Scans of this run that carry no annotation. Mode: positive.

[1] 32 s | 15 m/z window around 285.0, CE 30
Mass, intensity
224.927, 999
284.930, 739
209.964, 508
61.011, 396
62.019, 243
165.938, 192
227.975, 188
196.932, 185
150.951, 163
180.962, 143
183.948, 136
192.962, 134
254.920, 108
223.980, 107
79.022, 90
222.960, 75
90.948, 75
193.970, 69
162.951, 68
168.961, 67
222.932, 61
179.954, 61
178.970, 59
226.928, 58
134.956, 55
135.928, 53
72.938, 53
105.917, 52

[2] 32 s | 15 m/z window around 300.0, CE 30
Mass, intensity
234.988, 999
192.962, 902
237.959, 719
62.019, 437
223.943, 343
61.011, 328
193.970, 308
150.951, 307
294.991, 228
79.022, 210
174.985, 174
253.973, 170
168.962, 159
221.951, 141
252.965, 114
238.961, 114
239.960, 109
236.984, 103
166.971, 102
225.886, 87
235.989, 84
244.985, 80
224.927, 79
195.973, 78
119.957, 73
284.957, 70
179.953, 65
216.977, 65

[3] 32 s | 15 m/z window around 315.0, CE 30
Mass, intensity
62.019, 999
61.011, 973
224.927, 874
79.022, 775
84.960, 560
150.951, 470
284.930, 438
180.984, 361
266.911, 356
248.899, 346
196.956, 341
252.922, 336
258.900, 289
192.910, 270
168.962, 238
178.946, 232
134.956, 224
196.932, 198
225.885, 196
312.926, 173
152.967, 168
202.911, 160
210.921, 149
157.011, 147
185.006, 143
280.887, 136
256.936, 132
158.953, 130

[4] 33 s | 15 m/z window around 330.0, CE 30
Mass, intensity
150.951, 999
196.956, 907
282.883, 741
178.946, 730
264.872, 719
134.956, 716
226.893, 649
61.011, 644
79.022, 574
62.019, 558
152.967, 474
168.961, 378
208.883, 301
254.888, 267
272.980, 228
194.966, 164
72.938, 160
90.948, 126
236.878, 125
89.940, 121
324.875, 114
325.933, 114
225.886, 101
157.011, 98
329.030, 78
265.875, 76
136.952, 72
196.934, 67

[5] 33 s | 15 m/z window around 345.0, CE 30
Mass, intensity
79.022, 999
62.019, 998
61.011, 851
196.956, 474
150.951, 444
168.962, 309
152.966, 241
226.893, 233
282.884, 233
150.091, 211
178.946, 208
274.906, 165
134.956, 157
342.886, 136
264.872, 125
302.911, 124
285.889, 123
324.876, 119
273.925, 119
280.886, 116
225.885, 103
93.037, 102
72.938, 94
224.878, 93
329.321, 92
90.948, 83
190.946, 80
291.937, 78

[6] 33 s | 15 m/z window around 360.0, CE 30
Mass, intensity
61.011, 999
62.019, 921
79.022, 842
294.954, 485
354.959, 435
150.951, 395
302.905, 364
274.909, 316
196.956, 244
168.961, 230
134.956, 155
224.927, 153
178.946, 140
344.898, 127
152.967, 124
300.978, 122
280.978, 118
284.894, 115
356.958, 98
296.883, 96
192.962, 95
170.957, 91
327.936, 86
278.872, 83
304.903, 81
157.011, 79
303.854, 78
283.922, 77

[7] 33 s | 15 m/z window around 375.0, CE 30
Mass, intensity
225.885, 999
313.884, 969
314.891, 661
150.951, 453
296.881, 416
213.885, 409
196.956, 399
61.011, 351
79.022, 342
62.019, 307
178.946, 277
168.962, 236
254.888, 216
134.956, 181
195.875, 168
268.886, 159
226.892, 150
312.899, 141
316.890, 137
224.897, 133
152.966, 133
294.954, 133
236.878, 119
315.887, 107
311.888, 106
223.891, 98
286.896, 91
373.887, 82

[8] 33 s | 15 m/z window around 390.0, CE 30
Mass, intensity
196.956, 999
178.946, 769
150.951, 556
79.022, 518
62.019, 422
332.858, 387
134.956, 374
61.011, 344
152.967, 342
168.961, 253
256.960, 252
308.904, 230
266.911, 201
248.901, 199
186.927, 192
334.856, 180
84.960, 156
192.911, 130
336.803, 129
314.848, 118
246.932, 116
225.886, 95
149.023, 92
328.946, 92
210.921, 81
90.948, 77
334.913, 76
387.905, 76

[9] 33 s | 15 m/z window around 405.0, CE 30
Mass, intensity
324.876, 999
342.886, 770
196.956, 535
264.872, 510
150.951, 474
282.883, 473
178.946, 471
134.956, 403
226.893, 378
152.966, 273
208.883, 164
254.888, 143
168.962, 141
79.022, 136
340.892, 126
322.881, 114
325.878, 109
61.011, 107
343.889, 102
344.886, 98
326.873, 93
62.019, 89
262.876, 68
352.846, 67
236.878, 59
89.940, 58
280.888, 50
90.948, 50

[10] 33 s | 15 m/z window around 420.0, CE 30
Mass, intensity
79.022, 999
62.019, 749
61.011, 522
352.846, 488
314.868, 361
150.951, 280
71.086, 188
196.957, 178
178.945, 167
149.023, 166
296.855, 157
355.895, 146
224.927, 133
168.962, 125
152.966, 121
134.956, 117
308.856, 117
354.847, 97
370.859, 94
286.872, 90
85.102, 87
394.880, 82
362.907, 73
57.071, 71
63.998, 69
315.869, 61
72.938, 60
324.853, 57

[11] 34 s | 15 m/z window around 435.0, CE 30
Mass, intensity
79.022, 999
381.800, 918
62.019, 780
336.802, 518
61.011, 456
332.922, 378
363.790, 373
370.900, 348
196.956, 213
314.911, 213
150.951, 209
369.850, 198
285.813, 175
368.902, 175
379.806, 172
318.792, 172
308.808, 170
341.853, 164
387.861, 134
287.832, 134
314.819, 132
178.946, 124
168.961, 122
334.806, 121
352.884, 117
374.834, 109
326.818, 106
372.870, 99

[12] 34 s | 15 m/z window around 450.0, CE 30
Mass, intensity
79.022, 999
62.019, 725
61.011, 419
424.776, 292
150.951, 224
196.956, 207
397.842, 163
178.946, 128
314.863, 118
168.961, 110
308.904, 107
266.911, 102
414.793, 102
391.860, 96
362.800, 94
386.799, 93
84.960, 87
352.848, 86
395.849, 84
149.023, 78
152.967, 78
134.956, 77
226.894, 77
51.941, 65
248.901, 63
418.787, 63
296.858, 58
254.888, 56

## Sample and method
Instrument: Thermo Q Exactive Orbitrap
Sample: method: positive ion mode, C18 reversed phase; run type: standard; material: small molecule standard mixes; pulldowngroup: standards; sample source: standards (STD)
Title: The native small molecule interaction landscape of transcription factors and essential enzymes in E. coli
